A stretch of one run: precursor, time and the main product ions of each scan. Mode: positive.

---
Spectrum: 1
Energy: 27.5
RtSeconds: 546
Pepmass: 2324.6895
ms2:
- [184.0739, 100]
- [758.5674, 6]
- [597.4873, 5]
- [721.4811, 4]

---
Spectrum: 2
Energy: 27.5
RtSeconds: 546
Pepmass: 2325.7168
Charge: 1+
ms2:
- [184.0739, 100]
- [758.5699, 6]
- [185.0773, 6]

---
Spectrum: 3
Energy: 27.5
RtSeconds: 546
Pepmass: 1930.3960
ms2:
- [597.4871, 100]
- [780.5558, 69]
- [184.0741, 58]
- [146.9823, 54]
- [721.4826, 53]
- [598.4910, 32]
- [621.4880, 28]
- [781.5610, 25]
- [722.4912, 23]
- [575.5104, 22]
- [622.4945, 15]
- [576.5074, 13]
- [198.0894, 11]
- [507.7722, 9]

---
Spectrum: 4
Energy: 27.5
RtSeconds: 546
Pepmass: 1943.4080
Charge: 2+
ms2:
- [780.5546, 100]
- [597.4875, 85]
- [721.4808, 60]
- [781.5605, 52]
- [598.4899, 29]
- [722.4847, 28]
- [647.5025, 25]
- [771.5012, 19]
- [575.5055, 19]
- [830.5696, 18]
- [648.5071, 12]
- [758.5734, 10]
- [831.5842, 9]
- [3019.1042, 8]

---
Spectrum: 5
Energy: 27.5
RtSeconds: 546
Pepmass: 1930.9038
ms2:
- [184.0739, 100]
- [597.4872, 80]
- [780.5545, 57]
- [146.9822, 56]
- [721.4799, 49]
- [598.4905, 32]
- [781.5604, 28]
- [722.4815, 26]
- [621.4899, 25]
- [575.5010, 22]
- [622.4902, 12]
- [198.0891, 12]
- [599.4988, 10]
- [623.5026, 8]

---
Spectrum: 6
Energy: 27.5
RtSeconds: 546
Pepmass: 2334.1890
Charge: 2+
ms2:
- [780.5533, 100]
- [721.4814, 65]
- [597.4892, 48]
- [781.5633, 38]
- [4115.2676, 35]
- [647.5103, 26]
- [1619.9888, 26]
- [549.2346, 22]
- [993.6177, 21]
- [388.2415, 18]
- [421.3908, 17]

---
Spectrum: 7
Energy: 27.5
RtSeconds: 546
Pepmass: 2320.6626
ms2:
- [597.4893, 100]
- [184.0741, 92]
- [780.5513, 77]
- [721.4718, 58]
- [198.0899, 30]
- [804.5556, 25]
- [575.5112, 22]
- [598.4885, 20]
- [2120.2964, 19]
- [2070.3086, 15]
- [502.3303, 15]
- [470.3354, 14]
- [768.3111, 13]
- [327.3277, 11]

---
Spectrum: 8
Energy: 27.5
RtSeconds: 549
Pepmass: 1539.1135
ms2:
- [597.4873, 100]
- [146.9822, 95]
- [598.4902, 54]
- [721.4800, 50]
- [780.5538, 46]
- [575.5050, 29]
- [184.0739, 29]
- [722.4833, 29]
- [781.5560, 26]
- [576.5089, 13]
- [198.0898, 13]
- [465.2389, 6]

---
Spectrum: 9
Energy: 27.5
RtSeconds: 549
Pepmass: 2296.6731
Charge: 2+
ms2:
- [780.5542, 100]
- [721.4805, 57]
- [597.4874, 57]
- [781.5568, 24]
- [598.4910, 13]
- [722.4835, 12]
- [575.5057, 12]
- [1538.1182, 9]
- [1539.1288, 5]

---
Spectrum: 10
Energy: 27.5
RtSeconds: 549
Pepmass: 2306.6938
ms2:
- [184.0738, 100]
- [597.4893, 42]
- [478.3321, 39]
- [502.3319, 31]
- [198.0891, 28]
- [781.5570, 24]
- [722.4894, 20]
- [721.4875, 19]
- [598.4913, 18]
- [780.5623, 17]
- [1344.5873, 17]
- [1394.3268, 17]
- [758.5719, 17]
- [2143.5715, 16]

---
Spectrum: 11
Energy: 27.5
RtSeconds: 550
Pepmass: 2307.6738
ms2:
- [184.0740, 100]
- [780.5580, 52]
- [478.3328, 46]
- [597.4924, 46]
- [198.0894, 45]
- [502.3308, 39]
- [721.4825, 35]
- [575.5092, 22]
- [503.3314, 18]
- [598.4891, 18]
- [1294.1375, 16]
- [504.3430, 15]
- [479.3322, 13]
- [521.5757, 12]

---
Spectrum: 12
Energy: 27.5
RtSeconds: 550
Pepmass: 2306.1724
ms2:
- [184.0739, 100]
- [597.4861, 80]
- [780.5557, 60]
- [721.4870, 57]
- [198.0892, 56]
- [502.3322, 51]
- [478.3300, 39]
- [575.5069, 36]
- [598.4924, 36]
- [781.5645, 31]
- [737.4529, 24]
- [2039.2338, 20]
- [722.4803, 19]
- [869.7607, 18]

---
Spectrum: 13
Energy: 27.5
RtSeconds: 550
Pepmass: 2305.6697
ms2:
- [184.0735, 100]
- [597.4883, 72]
- [721.4822, 58]
- [780.5627, 43]
- [198.0892, 41]
- [502.3305, 35]
- [575.5021, 34]
- [796.5208, 28]
- [781.5559, 24]
- [598.4919, 24]
- [2043.0782, 22]
- [722.4862, 21]
- [478.3351, 20]
- [563.1859, 14]

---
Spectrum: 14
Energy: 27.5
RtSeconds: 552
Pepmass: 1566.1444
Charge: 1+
ms2:
- [184.0740, 100]

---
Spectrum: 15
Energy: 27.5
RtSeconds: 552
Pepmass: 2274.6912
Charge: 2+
ms2:
- [758.5723, 100]
- [1516.1400, 24]
- [759.5762, 23]
- [1517.1324, 10]
- [772.5840, 5]

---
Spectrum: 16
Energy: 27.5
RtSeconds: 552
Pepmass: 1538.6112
ms2:
- [597.4871, 100]
- [146.9822, 72]
- [721.4801, 49]
- [780.5537, 45]
- [575.5050, 29]
- [598.4905, 13]
- [198.0896, 8]
- [722.4833, 7]
- [781.5559, 7]
- [465.2385, 5]
- [184.0739, 4]

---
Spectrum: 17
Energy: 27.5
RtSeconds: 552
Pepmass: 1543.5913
ms2:
- [184.0739, 100]
- [185.0773, 7]

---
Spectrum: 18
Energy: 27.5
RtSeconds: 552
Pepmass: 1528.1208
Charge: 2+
ms2:
- [780.5522, 100]
- [502.3310, 83]
- [597.4872, 71]
- [721.4802, 58]
- [781.5552, 45]
- [758.5716, 41]
- [478.3314, 34]
- [598.4905, 31]
- [575.5068, 31]
- [1528.1202, 27]
- [722.4858, 27]
- [1148.8389, 25]
- [759.5748, 23]
- [503.3334, 20]

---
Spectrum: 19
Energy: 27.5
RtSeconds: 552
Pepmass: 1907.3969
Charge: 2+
ms2:
- [780.5541, 100]
- [597.4871, 69]
- [721.4813, 65]
- [781.5568, 50]
- [758.5728, 49]
- [722.4827, 29]
- [598.4911, 27]
- [575.5080, 18]
- [759.5786, 18]
- [502.3307, 17]
- [782.5569, 14]
- [1517.1333, 11]
- [1516.1201, 11]
- [1527.6161, 9]

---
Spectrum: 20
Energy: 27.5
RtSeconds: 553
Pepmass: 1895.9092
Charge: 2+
ms2:
- [758.5721, 100]
- [759.5707, 29]
- [1516.1295, 20]
- [1517.1400, 15]

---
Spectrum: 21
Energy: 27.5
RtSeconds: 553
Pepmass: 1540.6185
ms2:
- [184.0739, 100]
- [146.9822, 7]
- [598.4905, 5]
- [597.4869, 4]

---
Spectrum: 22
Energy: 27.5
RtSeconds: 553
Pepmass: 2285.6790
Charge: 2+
ms2:
- [780.5560, 100]
- [758.5720, 53]
- [721.4825, 50]
- [597.4906, 50]
- [781.5535, 38]
- [598.4908, 18]
- [1538.0985, 18]
- [759.5800, 16]
- [722.4849, 11]
- [2882.3916, 10]
- [772.5856, 9]
- [575.5062, 9]
- [690.2581, 6]
- [574.3137, 5]

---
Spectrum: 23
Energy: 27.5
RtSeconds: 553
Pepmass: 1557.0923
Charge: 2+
ms2:
- [502.3306, 100]
- [478.3306, 40]
- [1177.8220, 31]
- [1557.0709, 29]
- [503.3331, 25]
- [1178.3248, 22]
- [1177.3345, 21]
- [575.5054, 17]
- [812.4897, 17]
- [1164.8281, 14]
- [504.3483, 11]
- [680.2525, 10]
- [479.3355, 9]
- [518.2366, 7]

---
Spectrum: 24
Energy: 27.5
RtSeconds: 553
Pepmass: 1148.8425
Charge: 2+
ms2:
- [184.0740, 100]
- [597.4930, 24]
- [598.4931, 20]
- [721.4827, 18]
- [780.5607, 16]
- [714.0914, 13]
- [502.3308, 13]
- [665.6735, 12]
- [265.2790, 10]
- [258.6096, 9]
- [162.6296, 8]

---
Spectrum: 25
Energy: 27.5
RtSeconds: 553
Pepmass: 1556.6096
ms2:
- [502.3306, 100]
- [184.0739, 73]
- [198.0898, 37]
- [478.3311, 33]
- [503.3348, 21]
- [812.4929, 19]
- [680.2474, 15]
- [575.5087, 14]
- [504.3471, 10]
- [479.3338, 9]
- [1177.3213, 9]
- [146.9818, 8]
- [836.4869, 7]
- [494.2363, 7]

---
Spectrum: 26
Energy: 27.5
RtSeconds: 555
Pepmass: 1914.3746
ms2:
- [184.0741, 100]
- [502.3329, 25]
- [478.3328, 18]
- [777.5464, 16]
- [198.0898, 15]
- [1156.3380, 11]
- [575.5066, 10]
- [796.5258, 9]
- [649.4183, 7]
- [920.5125, 6]
- [1539.1738, 5]
- [648.2799, 5]
- [204.8879, 4]
- [185.0763, 4]

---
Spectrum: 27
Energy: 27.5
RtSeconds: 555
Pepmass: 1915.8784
ms2:
- [184.0738, 100]
- [502.3304, 95]
- [478.3301, 67]
- [198.0895, 49]
- [597.4919, 36]
- [1156.8318, 31]
- [503.3375, 30]
- [575.5056, 28]
- [479.3345, 25]
- [796.5199, 24]
- [649.9312, 24]
- [777.5505, 20]
- [1053.7736, 18]
- [1466.6161, 16]

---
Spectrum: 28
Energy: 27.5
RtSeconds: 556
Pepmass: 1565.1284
ms2:
- [146.9823, 100]
- [184.0739, 99]
- [597.4870, 78]
- [623.5027, 73]
- [624.5062, 37]
- [721.4807, 37]
- [598.4910, 36]
- [747.4958, 35]
- [780.5550, 30]
- [806.5694, 28]
- [722.4835, 23]
- [575.5048, 22]
- [781.5574, 20]
- [748.5002, 20]

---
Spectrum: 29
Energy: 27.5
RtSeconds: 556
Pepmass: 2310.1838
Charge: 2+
ms2:
- [780.5540, 100]
- [597.4873, 61]
- [721.4803, 55]
- [781.5569, 36]
- [806.5699, 19]
- [598.4911, 18]
- [722.4841, 17]
- [623.5022, 13]
- [575.5060, 11]
- [747.4955, 10]
- [1538.1144, 8]
- [782.5585, 7]
- [807.5740, 6]
- [1539.1388, 6]

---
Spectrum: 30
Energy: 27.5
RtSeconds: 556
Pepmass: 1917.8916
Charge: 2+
ms2:
- [780.5539, 100]
- [597.4875, 74]
- [721.4806, 65]
- [781.5577, 31]
- [722.4841, 19]
- [598.4907, 18]
- [575.5048, 16]
- [1538.1118, 6]
- [576.5079, 5]
- [1539.1245, 4]

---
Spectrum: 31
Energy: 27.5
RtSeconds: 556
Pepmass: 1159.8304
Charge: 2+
ms2:
- [597.4875, 100]
- [780.5536, 75]
- [721.4805, 63]
- [598.4912, 28]
- [575.5057, 27]
- [781.5566, 24]
- [722.4833, 18]
- [576.5045, 7]

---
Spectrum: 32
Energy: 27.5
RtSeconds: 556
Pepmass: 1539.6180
ms2:
- [184.0739, 100]
- [146.9822, 74]
- [597.4873, 65]
- [598.4908, 44]
- [721.4800, 28]
- [780.5538, 26]
- [781.5574, 22]
- [722.4843, 21]
- [575.5053, 17]
- [576.5088, 13]
- [198.0896, 10]
- [599.4934, 6]
- [782.5649, 5]

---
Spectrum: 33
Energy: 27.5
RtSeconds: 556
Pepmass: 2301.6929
ms2:
- [184.0739, 100]
- [597.4858, 8]
- [780.5537, 7]
- [721.4836, 6]
- [758.5757, 6]
- [185.0779, 5]
- [198.0895, 4]

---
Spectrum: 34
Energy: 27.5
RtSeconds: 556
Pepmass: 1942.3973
ms2:
- [597.4888, 100]
- [721.4822, 71]
- [780.5561, 66]
- [146.9824, 63]
- [184.0741, 39]
- [198.0901, 32]
- [623.5026, 31]
- [575.5043, 29]
- [502.3309, 28]
- [621.4908, 25]
- [806.5712, 24]
- [747.5002, 23]
- [598.4908, 22]
- [504.3479, 16]

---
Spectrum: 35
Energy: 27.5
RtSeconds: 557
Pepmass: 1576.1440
ms2:
- [184.0739, 100]
- [146.9823, 18]
- [597.4810, 17]
- [623.5062, 11]
- [185.0770, 10]
- [780.5526, 8]
- [721.4839, 8]
- [575.5087, 6]
- [806.5738, 5]
- [198.0891, 4]
- [747.4957, 4]

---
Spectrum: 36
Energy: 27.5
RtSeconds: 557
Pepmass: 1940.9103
ms2:
- [184.0740, 100]
- [502.3303, 61]
- [478.3311, 34]
- [198.0892, 31]
- [504.3478, 20]
- [597.4890, 15]
- [790.5549, 15]
- [575.5052, 15]
- [146.9818, 12]
- [1169.3250, 10]
- [796.5303, 10]
- [1078.7638, 9]
- [855.1494, 9]
- [781.5693, 9]

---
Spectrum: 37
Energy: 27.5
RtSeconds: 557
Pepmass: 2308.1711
ms2:
- [184.0739, 100]
- [597.4836, 52]
- [780.5547, 43]
- [721.4753, 33]
- [198.0895, 15]
- [575.5074, 15]
- [781.5631, 14]
- [1320.8168, 11]
- [1572.1012, 10]
- [185.0771, 9]
- [778.0599, 9]
- [817.3022, 9]
- [2101.3271, 8]
- [458.9503, 8]

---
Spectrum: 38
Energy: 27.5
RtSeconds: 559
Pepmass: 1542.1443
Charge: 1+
ms2:
- [184.0740, 100]

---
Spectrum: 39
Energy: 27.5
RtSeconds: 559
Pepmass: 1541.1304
ms2:
- [184.0740, 100]
- [146.9822, 5]

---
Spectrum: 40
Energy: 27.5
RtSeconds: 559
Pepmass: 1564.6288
ms2:
- [146.9822, 100]
- [597.4875, 98]
- [623.5027, 97]
- [721.4805, 54]
- [184.0739, 47]
- [780.5536, 46]
- [747.4962, 46]
- [806.5698, 43]
- [575.5056, 28]
- [601.5205, 24]
- [624.5062, 15]
- [598.4921, 15]
- [198.0897, 14]
- [781.5558, 10]

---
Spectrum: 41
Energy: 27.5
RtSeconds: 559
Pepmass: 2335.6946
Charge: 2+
ms2:
- [780.5541, 100]
- [806.5694, 80]
- [597.4875, 59]
- [721.4804, 57]
- [623.5020, 50]
- [747.4961, 43]
- [781.5555, 35]
- [807.5740, 27]
- [722.4819, 19]
- [598.4955, 15]
- [748.5015, 13]
- [575.5052, 13]
- [624.5064, 12]
- [804.5538, 9]

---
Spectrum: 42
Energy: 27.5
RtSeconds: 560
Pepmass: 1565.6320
ms2:
- [184.0739, 100]
- [146.9822, 69]
- [623.5024, 46]
- [597.4871, 42]
- [624.5060, 35]
- [598.4902, 29]
- [721.4799, 25]
- [747.4943, 19]
- [780.5541, 18]
- [748.4982, 18]
- [806.5688, 18]
- [722.4834, 18]
- [807.5756, 16]
- [781.5541, 16]

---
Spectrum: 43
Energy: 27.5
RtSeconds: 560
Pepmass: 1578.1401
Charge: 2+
ms2:
- [806.5699, 100]
- [623.5026, 90]
- [747.4963, 70]
- [807.5724, 49]
- [780.5546, 38]
- [624.5061, 37]
- [597.4884, 31]
- [748.5009, 31]
- [721.4803, 29]
- [781.5569, 24]
- [601.5215, 23]
- [598.4908, 15]
- [722.4829, 13]
- [758.5793, 11]

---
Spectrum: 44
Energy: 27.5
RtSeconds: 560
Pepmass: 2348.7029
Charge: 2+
ms2:
- [806.5694, 100]
- [780.5532, 69]
- [623.5022, 65]
- [747.4962, 61]
- [721.4796, 49]
- [597.4871, 45]
- [807.5735, 38]
- [781.5562, 24]
- [624.5115, 18]
- [722.4883, 14]
- [748.5039, 14]
- [598.4896, 12]
- [601.5165, 12]
- [575.5078, 9]

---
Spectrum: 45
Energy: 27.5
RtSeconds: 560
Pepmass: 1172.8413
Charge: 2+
ms2:
- [597.4879, 100]
- [780.5534, 77]
- [721.4808, 70]
- [623.5023, 55]
- [806.5690, 37]
- [747.4955, 28]
- [598.4911, 25]
- [781.5538, 23]
- [575.5035, 20]
- [722.4861, 18]
- [624.5072, 15]
- [807.5697, 11]
- [748.4995, 10]
- [601.5192, 10]

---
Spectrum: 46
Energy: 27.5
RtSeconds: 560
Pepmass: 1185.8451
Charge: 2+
ms2:
- [623.5029, 100]
- [806.5697, 62]
- [747.4954, 57]
- [597.4868, 50]
- [780.5541, 45]
- [624.5052, 31]
- [721.4805, 28]
- [807.5718, 25]
- [601.5193, 23]
- [748.5013, 16]
- [598.4922, 14]
- [575.5035, 13]
- [781.5515, 12]
- [722.4942, 10]

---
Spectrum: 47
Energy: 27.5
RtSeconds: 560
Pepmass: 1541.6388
ms2:
- [184.0739, 100]

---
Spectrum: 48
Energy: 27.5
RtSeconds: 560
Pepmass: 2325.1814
ms2:
- [184.0739, 100]
- [597.4875, 97]
- [780.5536, 74]
- [721.4796, 60]
- [623.5031, 58]
- [598.4917, 52]
- [781.5581, 39]
- [806.5706, 34]
- [722.4778, 29]
- [624.5062, 27]
- [747.4916, 25]
- [807.5688, 23]
- [575.5034, 22]
- [198.0894, 20]

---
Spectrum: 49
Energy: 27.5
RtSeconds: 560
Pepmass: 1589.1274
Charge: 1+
ms2:
- [146.9821, 100]
- [623.4996, 69]
- [184.0737, 59]
- [597.4861, 50]
- [747.4994, 36]
- [806.5768, 33]
- [621.4891, 31]
- [647.5059, 30]
- [624.5070, 26]
- [601.5211, 22]
- [721.4792, 20]
- [648.5082, 20]
- [780.5515, 19]
- [598.4932, 18]

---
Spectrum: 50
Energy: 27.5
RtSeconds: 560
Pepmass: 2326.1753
ms2:
- [184.0740, 100]
- [597.4876, 34]
- [623.5023, 26]
- [780.5539, 23]
- [721.4836, 21]
- [598.4915, 18]
- [624.5076, 15]
- [747.4954, 15]
- [722.4780, 13]
- [781.5529, 12]
- [806.5695, 11]
- [575.5059, 8]
- [198.0893, 8]
- [807.5771, 7]

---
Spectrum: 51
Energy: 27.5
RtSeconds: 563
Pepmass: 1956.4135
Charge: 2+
ms2:
- [780.5543, 100]
- [806.5715, 98]
- [623.5034, 82]
- [747.4963, 61]
- [597.4872, 59]
- [721.4806, 53]
- [807.5701, 28]
- [781.5604, 27]
- [598.4890, 18]
- [575.5063, 17]
- [722.4879, 15]
- [624.5099, 13]
- [621.4907, 13]
- [748.5045, 11]

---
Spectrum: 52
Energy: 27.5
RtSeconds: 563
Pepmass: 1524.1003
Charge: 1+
ms2:
- [184.0740, 100]
- [185.0775, 5]
- [125.0001, 4]

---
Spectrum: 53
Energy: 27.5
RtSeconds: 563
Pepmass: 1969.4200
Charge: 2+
ms2:
- [806.5708, 100]
- [623.5048, 83]
- [747.4973, 65]
- [780.5540, 52]
- [721.4825, 46]
- [597.4882, 43]
- [807.5746, 29]
- [624.5080, 27]
- [781.5605, 22]
- [598.4924, 19]
- [748.5020, 17]
- [575.5070, 14]
- [601.5229, 13]
- [647.5048, 12]

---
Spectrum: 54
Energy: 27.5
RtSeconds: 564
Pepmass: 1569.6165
ms2:
- [184.0741, 100]
- [185.0775, 6]

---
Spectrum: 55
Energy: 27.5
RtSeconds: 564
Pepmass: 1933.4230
ms2:
- [184.0740, 100]
- [597.4843, 32]
- [146.9822, 26]
- [721.4874, 21]
- [780.5492, 18]
- [722.4886, 18]
- [598.4921, 15]
- [806.5698, 13]
- [623.5049, 13]
- [781.5577, 11]
- [575.5045, 9]
- [198.0898, 9]
- [576.5087, 8]
- [748.4944, 8]

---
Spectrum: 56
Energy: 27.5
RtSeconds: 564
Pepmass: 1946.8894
ms2:
- [184.0740, 100]
- [597.4850, 45]
- [146.9821, 33]
- [780.5549, 24]
- [598.4918, 24]
- [721.4801, 21]
- [623.5021, 19]
- [747.4997, 17]
- [806.5715, 17]
- [722.4841, 14]
- [624.5129, 13]
- [781.5604, 11]
- [575.5079, 9]
- [807.5733, 9]

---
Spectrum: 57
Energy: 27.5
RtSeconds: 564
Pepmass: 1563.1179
ms2:
- [146.9822, 100]
- [597.4888, 89]
- [184.0741, 63]
- [598.4937, 55]
- [621.4906, 45]
- [721.4862, 44]
- [622.4913, 43]
- [623.5046, 36]
- [780.5565, 35]
- [575.5098, 23]
- [804.5536, 22]
- [198.0894, 19]
- [781.5586, 19]
- [805.2914, 17]

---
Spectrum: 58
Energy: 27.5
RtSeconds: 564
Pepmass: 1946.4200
ms2:
- [184.0740, 100]
- [597.4883, 48]
- [146.9823, 41]
- [780.5509, 31]
- [623.5043, 29]
- [806.5690, 23]
- [598.4891, 23]
- [721.4814, 22]
- [624.5037, 19]
- [747.4942, 18]
- [722.4835, 16]
- [781.5576, 13]
- [198.0889, 8]
- [807.5716, 8]

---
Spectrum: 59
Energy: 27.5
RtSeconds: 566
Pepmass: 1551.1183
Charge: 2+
ms2:
- [780.5571, 100]
- [597.4893, 90]
- [784.5874, 84]
- [721.4824, 70]
- [785.5944, 60]
- [806.5703, 34]
- [747.4987, 21]
- [575.5075, 21]
- [1066.4427, 20]
- [2354.0503, 18]
- [781.5530, 18]
- [1293.5387, 17]
- [893.8773, 16]
- [667.6609, 16]

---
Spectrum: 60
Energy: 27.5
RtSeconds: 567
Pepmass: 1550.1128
ms2:
- [184.0740, 100]

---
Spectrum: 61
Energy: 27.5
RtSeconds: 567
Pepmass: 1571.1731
ms2:
- [184.0739, 100]
- [185.0771, 14]
- [146.9820, 8]
- [186.0777, 4]
- [597.4885, 4]

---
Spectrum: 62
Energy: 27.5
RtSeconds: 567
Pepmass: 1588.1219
ms2:
- [146.9823, 100]
- [623.5021, 84]
- [184.0739, 75]
- [621.4871, 62]
- [597.4883, 47]
- [747.4925, 42]
- [806.5714, 40]
- [647.5035, 39]
- [780.5573, 36]
- [601.5195, 26]
- [721.4857, 21]
- [804.5390, 20]
- [771.5039, 19]
- [745.4808, 16]

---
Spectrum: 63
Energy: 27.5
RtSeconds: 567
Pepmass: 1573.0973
ms2:
- [184.0741, 100]
- [146.9819, 49]
- [623.5010, 44]
- [624.5094, 36]
- [747.5010, 29]
- [597.4911, 24]
- [806.5700, 24]
- [721.4840, 17]
- [601.5250, 14]
- [185.0774, 14]
- [530.5231, 10]
- [385.8130, 9]
- [170.0043, 7]
- [203.6202, 6]

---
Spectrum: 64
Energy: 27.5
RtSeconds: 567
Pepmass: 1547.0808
ms2:
- [184.0739, 100]
- [146.9822, 46]
- [597.4892, 44]
- [598.4935, 29]
- [780.5548, 25]
- [721.4843, 25]
- [722.4883, 18]
- [781.5496, 16]
- [185.0768, 15]
- [1262.8531, 13]
- [576.5121, 13]
- [722.2261, 13]
- [623.4998, 12]
- [1075.0858, 12]

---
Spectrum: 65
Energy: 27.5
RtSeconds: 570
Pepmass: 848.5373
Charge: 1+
ms2:
- [146.9823, 100]
- [597.4872, 93]
- [184.0738, 81]
- [721.4792, 42]
- [86.0967, 41]
- [780.5549, 27]
- [575.5090, 20]
- [185.0780, 15]
- [91.9538, 11]
- [91.9475, 6]
- [632.5845, 4]
- [465.2386, 4]

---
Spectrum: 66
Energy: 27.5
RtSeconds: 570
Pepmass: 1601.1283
ms2:
- [184.0740, 100]
- [146.9822, 61]
- [597.4905, 39]
- [780.5602, 30]
- [592.5305, 28]
- [721.4790, 21]
- [575.5052, 19]
- [598.4908, 19]
- [775.5942, 15]
- [716.5391, 15]
- [1497.6927, 14]
- [623.5037, 13]
- [265.7501, 12]
- [172.2170, 10]

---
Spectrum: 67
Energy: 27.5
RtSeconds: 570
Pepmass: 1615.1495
ms2:
- [146.9820, 100]
- [184.0745, 90]
- [623.5068, 50]
- [647.5060, 41]
- [592.5361, 34]
- [716.5273, 31]
- [597.4760, 29]
- [747.4966, 28]
- [1153.0529, 26]
- [748.5059, 26]
- [585.3486, 23]
- [840.8843, 22]
- [384.9873, 22]
- [559.0631, 18]

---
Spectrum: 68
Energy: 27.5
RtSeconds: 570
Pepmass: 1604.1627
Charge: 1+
ms2:
- [184.0741, 100]
- [146.9814, 18]
- [623.5052, 9]
- [1371.2528, 6]
- [478.4842, 5]
- [918.8024, 5]
- [626.5324, 5]
- [1457.9871, 5]
- [736.0100, 5]

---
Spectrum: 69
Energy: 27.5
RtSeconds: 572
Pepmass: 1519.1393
ms2:
- [184.0739, 100]
- [185.0772, 4]

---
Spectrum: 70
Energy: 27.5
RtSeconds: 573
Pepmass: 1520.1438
ms2:
- [184.0739, 100]
- [185.0780, 5]
- [198.0900, 4]

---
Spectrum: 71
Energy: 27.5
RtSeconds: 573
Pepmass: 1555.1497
ms2:
- [184.0739, 100]
- [185.0776, 6]
- [1438.8094, 5]

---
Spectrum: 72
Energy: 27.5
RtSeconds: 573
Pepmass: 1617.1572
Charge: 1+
ms2:
- [184.0739, 100]
- [185.0771, 7]
- [146.9818, 7]
- [892.8417, 4]
- [554.8463, 4]

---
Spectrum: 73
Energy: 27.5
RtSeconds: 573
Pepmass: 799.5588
ms2:
- [184.0739, 100]
- [185.0771, 32]
- [186.0785, 26]
- [91.9538, 9]
- [91.9475, 6]
- [86.0970, 5]

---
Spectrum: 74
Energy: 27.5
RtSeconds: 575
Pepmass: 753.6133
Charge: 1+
ms2:
- [184.0740, 100]

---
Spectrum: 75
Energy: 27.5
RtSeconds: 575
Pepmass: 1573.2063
ms2:
- [184.0740, 100]
- [185.0766, 5]
- [124.9998, 4]

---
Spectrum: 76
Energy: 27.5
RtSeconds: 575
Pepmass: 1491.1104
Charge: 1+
ms2:
- [184.0736, 100]
- [146.9828, 58]
- [268.0814, 55]
- [993.7399, 55]
- [1481.7773, 53]
- [529.7817, 46]
- [136.0015, 45]
- [116.0598, 40]

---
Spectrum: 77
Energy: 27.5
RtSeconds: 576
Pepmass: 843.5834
ms2:
- [184.0741, 100]
- [185.0774, 10]
- [146.9824, 6]
- [592.5288, 4]
- [86.0965, 4]
- [91.9491, 4]

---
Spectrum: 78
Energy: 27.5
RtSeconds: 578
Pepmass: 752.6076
ms2:
- [184.0741, 100]

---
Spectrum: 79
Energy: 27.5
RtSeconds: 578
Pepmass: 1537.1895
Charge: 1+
ms2:
- [184.0740, 100]

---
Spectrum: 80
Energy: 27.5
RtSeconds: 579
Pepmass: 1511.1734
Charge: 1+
ms2:
- [184.0740, 100]

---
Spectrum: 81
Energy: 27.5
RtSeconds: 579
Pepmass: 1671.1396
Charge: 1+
ms2:
- [184.0741, 100]

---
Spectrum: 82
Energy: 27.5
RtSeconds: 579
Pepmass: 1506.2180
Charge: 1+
ms2:
- [184.0740, 100]
- [753.6164, 5]

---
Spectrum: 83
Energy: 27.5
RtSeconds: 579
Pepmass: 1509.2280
ms2:
- [184.0740, 100]
- [185.0775, 18]
- [186.0781, 6]

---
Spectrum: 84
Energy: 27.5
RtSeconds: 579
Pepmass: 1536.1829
ms2:
- [184.0740, 100]

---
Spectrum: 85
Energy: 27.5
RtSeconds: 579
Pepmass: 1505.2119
ms2:
- [184.0740, 100]

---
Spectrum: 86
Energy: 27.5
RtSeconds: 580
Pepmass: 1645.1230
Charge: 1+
ms2:
- [184.0740, 100]
- [185.0767, 5]

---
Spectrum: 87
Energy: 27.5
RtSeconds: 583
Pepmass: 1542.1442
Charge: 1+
ms2:
- [184.0740, 100]

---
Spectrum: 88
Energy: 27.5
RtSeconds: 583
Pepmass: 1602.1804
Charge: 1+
ms2:
- [184.0740, 100]

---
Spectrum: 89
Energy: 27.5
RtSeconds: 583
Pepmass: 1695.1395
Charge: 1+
ms2:
- [184.0740, 100]
- [185.0768, 5]

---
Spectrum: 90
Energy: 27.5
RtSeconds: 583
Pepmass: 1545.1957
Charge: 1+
ms2:
- [184.0740, 100]
- [185.0777, 7]

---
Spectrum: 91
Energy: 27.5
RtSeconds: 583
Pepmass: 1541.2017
ms2:
- [184.0739, 100]
- [185.0775, 14]
- [186.0783, 6]
- [125.0002, 5]

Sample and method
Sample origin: Mus musculus
Acquired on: Thermo Q Exactive Orbitrap
This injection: treatment: dimethyl fumarate; material: blood plasma; medium: control diet; diet: ctrl; sample source: Plasma; chromatography: Reversed phase; Thermo Acclaim C30 (150 x 2.1mm,3um)
Title: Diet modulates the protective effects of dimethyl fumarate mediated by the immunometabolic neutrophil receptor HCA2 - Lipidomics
